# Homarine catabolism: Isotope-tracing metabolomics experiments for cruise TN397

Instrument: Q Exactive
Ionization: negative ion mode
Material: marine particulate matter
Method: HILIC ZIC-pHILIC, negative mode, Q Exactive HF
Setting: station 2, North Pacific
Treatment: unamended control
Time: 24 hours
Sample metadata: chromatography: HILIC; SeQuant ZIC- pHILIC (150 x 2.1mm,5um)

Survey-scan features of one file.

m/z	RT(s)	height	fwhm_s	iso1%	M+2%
105.045	537	3.3e5	23	-	-
165.019	537	9.1e4	7	-	-
156.056	537	6.8e4	11	-	-
213.089	537	5.1e4	18	-	-
178.036	537	4.7e4	18	-	-
61.027	539	7.4e4	12	-	-
210.059	539	6.0e4	25	-	-
61.004	540	8.4e4	5	-	-
185.083	540	6.9e4	42	-	-
61.037	540	6.1e4	16	-	-
68.024	540	6.0e4	14	-	-
167.836	540	5.8e4	27	-	-
186.018	540	4.7e4	10	-	-
139.050	541	6.4e4	20	-	-
127.050	541	5.9e4	31	-	-
175.061	542	2.7e5	20	-	-
137.046	542	6.2e4	20	-	-
200.094	542	6.1e4	49	-	-
150.041	542	5.1e5	13	-	-
270.112	542	9.4e4	12	-	-
61.010	542	5.3e4	13	-	-
133.015	542	5.2e4	12	-	-
134.894	544	3.8e5	66	-	-
132.867	544	7.3e4	31	-	-
185.949	544	5.3e4	60	-	-
129.055	544	4.6e4	14	-	-
140.046	545	1.0e5	17	-	-
152.029	545	6.9e4	15	-	-
171.831	545	5.8e4	19	-	-
110.024	545	5.6e4	51	-	-
74.961	546	6.1e4	28	-	-
134.864	546	4.9e4	46	-	-
80.964	547	5.9e5	13	-	-
130.956	547	3.2e5	41	-	-
132.953	547	1.2e5	23	-	-
242.104	547	5.1e4	33	-	-
136.891	548	1.4e5	59	-	-
174.067	548	5.5e4	19	-	-
111.019	549	1.5e5	64	-	-
162.078	549	9.5e4	28	-	-
187.062	549	9.4e4	11	-	-
160.062	549	7.7e4	33	-	-
120.019	549	6.3e4	22	-	-
216.089	549	6.3e4	52	-	-
179.057	549	4.8e4	19	-	-
256.060	550	9.5e4	27	-	-
138.874	550	8.5e4	33	-	-
61.004	550	8.4e4	17	-	-
244.083	551	4.1e5	19	14	-
170.996	551	6.6e4	41	-	-
227.070	551	4.8e4	24	-	-
115.029	553	6.0e4	19	-	-
61.017	554	5.1e5	5	-	-
61.002	554	1.9e5	11	-	-
289.070	554	1.5e5	9	-	-
155.910	554	1.2e5	22	-	-
91.021	554	1.2e5	30	-	-
190.073	554	6.8e4	45	-	-
135.894	554	6.0e4	25	-	-
142.040	554	5.1e4	35	-	-
210.931	555	3.9e5	42	-	-
167.013	555	1.3e5	32	-	-
286.912	555	1.2e5	36	-	-
209.934	555	9.8e4	24	-	-
183.951	555	5.3e4	58	-	-
121.051	555	4.3e5	19	-	-
137.035	555	1.4e5	28	-	-
158.046	555	7.4e4	11	-	-
169.833	555	7.2e4	46	-	-
164.046	555	6.9e4	14	-	-
201.078	555	6.3e4	39	-	-
239.106	555	5.4e4	33	-	-
150.030	555	4.8e4	30	-	-
247.061	556	5.9e4	52	-	-
96.921	557	6.3e4	16	-	-
312.909	557	5.6e4	22	-	-
80.964	558	4.6e5	9	-	-
155.011	558	1.1e5	21	-	-
157.908	558	1.1e5	19	-	-
330.919	558	1.0e5	20	-	-
412.148	558	9.9e4	16	-	-
258.099	558	7.6e4	14	-	-
332.916	558	5.6e4	26	-	-
211.931	558	4.7e4	26	-	-
136.877	560	7.8e4	25	-	-
152.002	560	6.2e4	28	-	-
100.003	560	5.8e4	18	-	-
61.017	561	5.6e5	12	-	-
61.017	562	4.6e5	8	-	-
76.987	562	1.6e5	6	-	-
196.065	562	1.5e5	84	-	-
138.066	562	1.3e5	35	-	-
96.921	562	6.4e4	8	-	-
94.004	562	5.4e4	8	-	-
154.017	566	1.8e5	32	-	-
80.964	568	5.1e5	21	-	-
94.924	568	3.8e5	33	-	-
248.054	568	2.4e5	88	-	-
257.939	568	1.6e5	28	-	-
61.027	569	5.6e4	16	-	-
114.055	569	7.9e4	4	-	-
96.921	569	6.0e4	6	-	-
288.909	570	5.3e4	45	-	-
259.130	571	1.0e5	28	-	-
188.093	572	5.7e4	20	-	-
92.927	575	5.3e5	33	-	-
96.921	575	6.1e4	4	-	-
182.093	575	5.4e4	16	-	-
114.055	576	1.7e5	11	-	-
140.046	576	5.8e4	30	-	-
92.024	577	5.8e5	31	6	-
91.029	577	5.6e5	14	6	6
122.035	577	3.1e5	56	-	-
133.051	577	2.6e5	19	-	-
186.078	577	1.7e5	22	-	-
232.925	577	6.9e4	30	-	-
93.020	577	5.3e4	21	-	-
183.067	577	5.2e4	21	-	-
119.035	577	5.0e4	5	-	-
213.089	577	4.6e4	17	-	-
96.921	578	6.2e4	6	-	-
94.924	580	3.6e5	19	-	-
61.027	582	5.4e4	35	-	-
78.918	583	4.9e5	18	-	-
259.936	583	5.9e4	60	-	-
282.085	584	1.3e5	12	-	-
318.062	584	1.2e5	12	-	-
92.927	585	4.9e5	6	-	-
152.995	586	2.7e5	12	-	-
156.997	588	1.1e5	50	-	-
104.024	588	8.5e4	6	-	-
174.078	588	4.7e4	20	-	-
61.004	589	5.2e4	19	-	-
80.964	590	2.9e5	35	-	-
180.066	592	4.9e4	36	-	-
156.004	594	9.2e4	52	-	-
450.140	595	2.3e5	17	23	36
414.164	595	1.4e5	18	-	-
89.013	597	1.3e5	5	-	-
91.029	598	5.4e5	24	-	-
92.927	598	4.8e5	12	-	-
131.035	598	4.4e5	7	-	-
87.971	598	2.8e5	18	-	-
172.062	598	1.0e5	10	-	-
173.046	598	7.3e4	7	-	-
187.097	598	5.4e4	10	-	-
119.060	598	4.8e4	6	-	-
99.019	599	1.1e5	15	-	-
92.927	602	4.8e5	7	-	-
94.924	602	3.4e5	49	-	-
291.067	602	8.3e4	13	-	-
126.903	602	7.9e4	74	-	-
245.086	602	6.6e4	12	-	-
92.024	604	5.6e5	22	-	-
76.987	604	1.3e5	4	-	-
80.024	604	1.0e5	4	-	-
117.019	604	5.4e4	6	-	-
78.918	605	2.8e5	8	-	-
61.017	605	1.4e5	14	-	-
202.040	605	1.1e5	12	-	-
289.070	606	2.8e5	11	-	-
166.064	606	1.4e5	11	-	-
204.037	607	6.8e4	11	-	-
168.060	608	5.0e4	12	-	-
143.045	610	8.3e4	11	-	-
215.033	610	5.3e4	18	-	-
105.018	611	5.4e4	17	-	-
78.918	613	2.5e5	18	-	-
124.051	614	1.9e5	45	-	-
81.045	614	1.2e5	12	-	-
172.028	614	9.7e4	17	-	-
99.019	615	9.1e4	7	-	-
74.939	616	4.2e5	26	-	-
155.011	616	2.3e5	12	-	-
89.969	617	3.6e5	24	-	-
61.017	619	1.6e5	5	-	-
89.969	621	4.7e5	6	-	-
167.013	622	2.2e5	27	-	-
187.061	622	9.9e4	13	-	-
99.019	623	7.6e4	7	-	-
92.927	625	4.7e5	24	-	-
96.921	625	7.1e4	46	-	-
89.969	627	5.2e5	5	-	-
110.916	627	6.4e4	17	-	-
128.891	628	3.4e5	83	-	-
327.120	632	6.3e4	13	-	-
127.050	632	1.1e5	10	-	-
99.019	632	7.4e4	8	-	-
270.112	633	8.1e4	12	-	-
245.114	633	7.1e4	13	-	-
132.056	637	4.7e5	21	-	-
198.078	637	8.7e4	5	-	-
99.019	637	7.5e4	10	-	-
92.927	638	4.3e5	6	-	-
96.921	639	6.7e4	14	-	-
91.966	641	1.2e5	31	-	-
568.997	641	6.6e4	23	-	-
106.922	643	2.2e5	27	-	-
167.020	645	6.7e4	12	-	-
307.104	645	4.7e4	18	-	-
